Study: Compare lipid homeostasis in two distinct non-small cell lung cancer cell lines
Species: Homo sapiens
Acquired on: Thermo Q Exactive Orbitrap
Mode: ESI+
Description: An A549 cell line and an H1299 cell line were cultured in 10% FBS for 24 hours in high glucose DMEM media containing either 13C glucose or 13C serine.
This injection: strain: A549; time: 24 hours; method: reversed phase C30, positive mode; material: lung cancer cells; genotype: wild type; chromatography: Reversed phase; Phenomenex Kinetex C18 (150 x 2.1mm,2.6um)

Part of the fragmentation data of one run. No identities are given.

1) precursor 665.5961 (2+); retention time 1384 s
high (20-100%): 100.1120,364.3566,366.3723,381.3837,383.3991,647.6443
mid (5-20%): 117.1385
low (0-5%): 83.0853,91.9986,97.1012,105.0697,384.3260

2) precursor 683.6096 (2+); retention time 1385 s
high (20-100%): 100.1120,101.1153,105.0698,131.0854,365.3591,381.3831,382.3870,383.3900,384.3255,401.3527,647.6351
mid (5-20%): 117.0696,117.1386,143.0158,145.1011,355.3000,364.3564,366.3633,386.3407
low (0-5%): 55.0181,55.0542,81.0697,83.0854,89.0052,95.0855,118.1418,122.0964,143.0852,159.1161,187.1480,213.1639,215.1802,367.2980,382.3396,519.5755,665.5957

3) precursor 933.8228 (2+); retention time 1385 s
high (20-100%): 81.0697,91.0542,95.0855,109.1011,588.5545
mid (5-20%): 65.4440,67.0541,69.0699,71.0855,73.0926,73.3494,79.0540,85.2064,93.0697,97.1011,103.3521,104.4002,119.0859,119.8965,133.1024,135.1167,201.1246,201.4439,211.1483,265.2520,273.8997,325.4898,468.7016,587.5471,914.6512,952.0085

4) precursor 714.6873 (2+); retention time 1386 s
high (20-100%): 105.0698,386.3414
mid (5-20%): 122.0963,384.3253,385.3302,403.3680,414.3729,415.3759
low (0-5%): 58.0652,106.0731,117.0699,131.0853,358.3123,387.3446,401.3527,432.4006

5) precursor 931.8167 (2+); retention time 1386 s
high (20-100%): 67.0542,81.0698,83.0855,91.0539,93.0699,131.0854,586.5485
mid (5-20%): 69.0697,72.8824,79.0539,86.1042,90.1960,95.0852,96.4418,97.1011,109.1013,114.9015,126.8440,135.1168,144.0269,146.6469,150.8392,171.1167,177.6405,320.1101,362.6045,489.8240,603.6502

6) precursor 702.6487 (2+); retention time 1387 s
high (20-100%): 105.0698,117.0697,131.0855,384.3257,385.3289,401.3519,402.3560
mid (5-20%): 106.0730,132.0888,145.1012,355.2994,356.3016,358.3099,666.6016
low (0-5%): 81.0698,83.0856,91.0544,91.9978,95.0854,118.0730,120.0806,122.0963,123.1164,143.0856,146.1043,159.1163,173.1322,187.1482,201.1643,215.1785,367.2987,368.3018,375.3361,386.3405

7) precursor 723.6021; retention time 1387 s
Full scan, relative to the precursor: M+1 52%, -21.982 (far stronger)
high (20-100%): 723.6001
low (0-5%): 59.0493,59.0606,91.9915,103.9642,204.1487,304.1168,356.2313,446.4745,451.1042

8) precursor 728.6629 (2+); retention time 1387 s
high (20-100%): 105.0699,384.3256,386.3437,401.3517
mid (5-20%): 91.9984,117.0696,131.0854,145.1013,355.2971,367.2982,382.3880,386.3929,665.5909
low (0-5%): 51.8076,54.0856,55.2452,60.0809,63.9166,73.2570,73.9049,77.4448,81.4007,100.1119,122.0968,196.0287,272.7255,384.2761,403.3677,482.8832,647.6376,736.8919

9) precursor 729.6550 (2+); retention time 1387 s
high (20-100%): 105.0698,117.0698,131.0854,384.3257,385.3295,386.3406,401.3528,412.3575,429.3850
mid (5-20%): 91.9991,95.0855,122.0963,143.0856,145.1010,173.1321,201.1635,355.2986,367.2980,383.3311,387.3444,402.3547,403.3694,693.6169
low (0-5%): 57.3947,66.5234,77.9916,81.0698,82.5991,126.9800,143.0159,157.1016,187.1475,206.1361,349.1795,368.1889,666.6016

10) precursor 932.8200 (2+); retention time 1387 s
high (20-100%): 81.0699,83.0854,93.0697,95.0853,97.1010,109.1009,119.0855,121.1010,143.0854,361.5840,583.7717,586.5471,587.5529
mid (5-20%): 67.0544,77.4988,157.9106

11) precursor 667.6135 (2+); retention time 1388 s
high (20-100%): 100.1121,105.0699,382.3866,383.3927,384.3259,384.4005,386.3413,649.6512
mid (5-20%): 83.0855,91.9978,95.0854,101.1153,117.0700,117.1388,122.0963,131.0857,355.2992,365.3617,366.3680,367.3736,381.3831,385.4039
low (0-5%): 81.0697,97.1015,131.0769,143.4238,145.1013,157.1009,174.3231,187.1481,368.3839,401.3544,403.3661,424.2414,556.4139,631.6135

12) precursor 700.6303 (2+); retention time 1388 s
high (20-100%): 55.0181,89.0056,115.0211,143.0161
mid (5-20%): 73.0283,105.0698,161.0264,384.3250,385.3276,386.3413,401.3555
low (0-5%): 57.0700,71.0856,81.0698,105.0004,106.0729,117.0695,122.0964,131.0854,355.3006,383.3124,400.3371,402.3558,413.3018,418.3482

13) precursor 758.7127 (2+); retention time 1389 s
high (20-100%): 74.0964,105.0698,384.3257,401.3519,414.3724
mid (5-20%): 58.0652,117.0701,122.0964,131.0854,355.2972,386.3414,431.3988,695.6399
low (0-5%): 59.0606,120.6826,144.2304,145.1008,174.2924,262.7396,280.9636,294.0281,321.7964,401.3970,489.2575,540.9088,697.6841,739.6927,774.5971

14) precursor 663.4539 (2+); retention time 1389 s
high (20-100%): 100.1119,364.3571,381.3828,383.1403,439.2043,495.2650,551.3281,645.6262
mid (5-20%): 57.0700,117.1386,607.3893
low (0-5%): 60.0406,60.3772,72.3887,87.2566,95.3059,97.3254,110.3365,112.4544,125.6003,193.2909,196.0556,303.3365,327.0774,347.6090,383.3958

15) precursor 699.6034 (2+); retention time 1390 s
high (20-100%): 105.0698,131.0856,382.3098,384.3256,399.3352,401.3528
mid (5-20%): 57.0701,105.0003,117.0696,121.0781,122.0965,143.0850,145.1015,159.1163,173.1325,181.1038,252.6145,355.2975,365.2844,367.2972,400.3127,400.3572,417.3470,423.9551,663.5820,681.5934
low (0-5%): 56.0168,59.2820,77.4150,80.1939,86.7548,90.6118,97.6494,157.1017,215.0131

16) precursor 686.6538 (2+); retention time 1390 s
high (20-100%): 105.0698,384.3253,385.3290,386.3413,387.3447
mid (5-20%): 106.0732,117.0697,122.0963,131.0855,145.1013,355.2976,356.3027,401.3533,402.3553,403.3683,404.3710
low (0-5%): 81.0697,83.0853,95.0855,109.1015,118.0732,120.0810,132.0890,146.1039,159.1168,187.1481,201.1639,367.2981,368.3038,668.6171

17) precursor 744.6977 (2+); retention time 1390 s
high (20-100%): 105.0698,384.3256,386.3413,401.3521,403.3678
mid (5-20%): 59.0606,60.0557,60.0809,117.0697,122.0964,131.0855,145.1010,355.3000,367.2989,382.3096,386.2912,399.3348,667.6069
low (0-5%): 58.0654,95.0853,136.5853,138.0009,143.0857,163.2618,173.1320,187.1468,201.1636,232.1695,300.2325,343.8817,400.3599,414.3743,417.3438,520.9916,521.0619

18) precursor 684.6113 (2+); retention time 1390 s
high (20-100%): 55.0181,89.0054,100.1120,105.0700,115.0212,117.0697,131.0855,143.0161,382.3879,383.3904,384.3259,385.3291,386.3399,401.3532,402.3548,648.6391
mid (5-20%): 57.0701,73.0283,83.0855,95.0858,101.1154,106.0732,117.1384,122.0965,132.0887,144.0192,145.1008,355.2990,356.3026,365.3602,366.3629,381.3835,384.3910,430.4836
low (0-5%): 223.9080,470.6798

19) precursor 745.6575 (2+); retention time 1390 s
high (20-100%): 105.0699,384.3260,385.3286,386.3413,387.3444,401.3530
mid (5-20%): 60.0810,106.0733,117.0698,131.0851,145.1014,173.1335,355.2983,356.3036,402.3550,403.3671,404.3709,665.5928,668.6166
low (0-5%): 59.0494,60.0556,85.8733,95.0858,120.7091,122.0962,147.0288,163.2424,187.1494,258.1862,382.3118

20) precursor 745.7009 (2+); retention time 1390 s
high (20-100%): 105.0697,384.3252,385.3281,386.3415,387.3449,401.3530
mid (5-20%): 60.0810,106.0733,117.0698,122.0961,131.0850,355.2975,402.3569,403.3671,404.3718,665.5972
low (0-5%): 57.8196,59.0604,76.8575,81.0696,137.6953,145.1012,173.1322,187.1479,201.1640,214.6586,271.7290,283.2445,337.2934,367.2998,382.3050,383.3132,399.3381,621.7328,668.6163,730.4691

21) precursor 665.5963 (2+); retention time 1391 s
high (20-100%): 100.1120,364.3568,381.3834,383.3991,647.6440
mid (5-20%): 117.1385,366.3727
low (0-5%): 83.0854,384.3248

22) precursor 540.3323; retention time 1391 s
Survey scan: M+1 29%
high (20-100%): 52.8931,101.0853,215.0600,274.8435,513.0105,522.7459

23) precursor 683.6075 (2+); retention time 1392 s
high (20-100%): 100.1120,105.0698,131.0854,143.0160,381.3837,382.3866,383.3899,384.3253,401.3523,647.6353
mid (5-20%): 55.0181,89.0055,101.1153,115.0213,117.0697,117.1384,145.1011,355.2980,364.3549,365.3603,366.3645,386.3391
low (0-5%): 71.0856,73.0285,83.0856,97.1009,122.0965,159.1166,173.1321,201.1633,215.1803,229.1959,367.2985,382.4359,645.6240,665.5925

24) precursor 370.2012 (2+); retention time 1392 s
high (20-100%): 370.2010
mid (5-20%): 84.0807,325.3287,328.1533
low (0-5%): 52.7674,54.0189,55.0839,58.6435,59.8405,70.0652,77.8772,86.0599,107.0491,108.0243,110.0967,128.0706,130.0866,130.8549,133.0649,145.0641,198.1852,199.1882,215.2105,229.4225,324.3263,325.7613,352.1902

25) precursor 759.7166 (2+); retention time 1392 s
high (20-100%): 59.0605,74.0963,105.0699,384.3251,385.3293,415.3762
mid (5-20%): 58.0654,97.0759,122.0973,131.0853,387.3444,401.3536,402.3540,414.3716,432.4021,460.9329,696.6478
low (0-5%): 60.3292,64.1061,75.0999,77.4250,83.8723,94.5036,97.1006,100.3863,200.0406,225.1048,355.2955,576.5206

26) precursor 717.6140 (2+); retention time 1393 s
high (20-100%): 105.0698,131.0853,372.3254,384.3255,385.3289,386.3411,387.3450,399.3366,401.3512,417.3486
mid (5-20%): 91.9978,106.0730,117.0700,120.0809,122.0963,145.1007,157.1008,355.2965,356.3013,358.3089,359.3117,367.2991,382.3099,400.3214,402.3560,403.3674,404.3697,663.5795,681.5886
low (0-5%): 67.0540,81.0698,95.0855,173.1331,187.1479,215.1790,668.6154

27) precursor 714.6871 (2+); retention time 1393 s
high (20-100%): 105.0698,386.3409
mid (5-20%): 122.0962,384.3256,385.3289,403.3666,414.3726,415.3773
low (0-5%): 106.0733,117.0695,131.0859,354.8232,358.3104,387.3426,401.3517,402.3542,431.3990,669.6241

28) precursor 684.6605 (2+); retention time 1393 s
high (20-100%): 55.0181,100.1120,105.0698,117.0698,131.0853,143.0161,382.3879,383.3888,384.3256,384.3940,385.3295,386.3413,401.3516,402.3552,648.6376
mid (5-20%): 83.0858,89.0055,101.1154,105.0762,106.0734,115.0212,117.1382,122.0961,132.0891,143.0854,145.1010,173.1316,355.2984,356.3021,365.3618,366.3633,367.3010,368.3016,381.3827,387.3430,490.7102

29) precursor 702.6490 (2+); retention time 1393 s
high (20-100%): 105.0697,131.0854,384.3254,385.3286,401.3520,402.3554
mid (5-20%): 106.0730,117.0698,122.0963,132.0887,145.1009,355.2992,356.3017,358.3100,368.3033,666.5989
low (0-5%): 81.0698,95.0854,118.0731,143.0851,146.1045,157.1012,159.1162,173.1319,187.1485,201.1632,215.1783,367.2996,375.3360,639.5796

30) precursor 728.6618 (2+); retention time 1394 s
high (20-100%): 105.0698,131.0855,384.3258,386.3407,401.3534
mid (5-20%): 117.0697,355.2992,367.2999,647.6309,665.5953
low (0-5%): 57.1897,60.0807,61.4642,76.0619,86.9891,90.7567,95.0856,100.1119,101.2288,159.1174,197.2158,201.1644,201.2458,382.3874,383.3918,387.3441,472.0190,519.7303
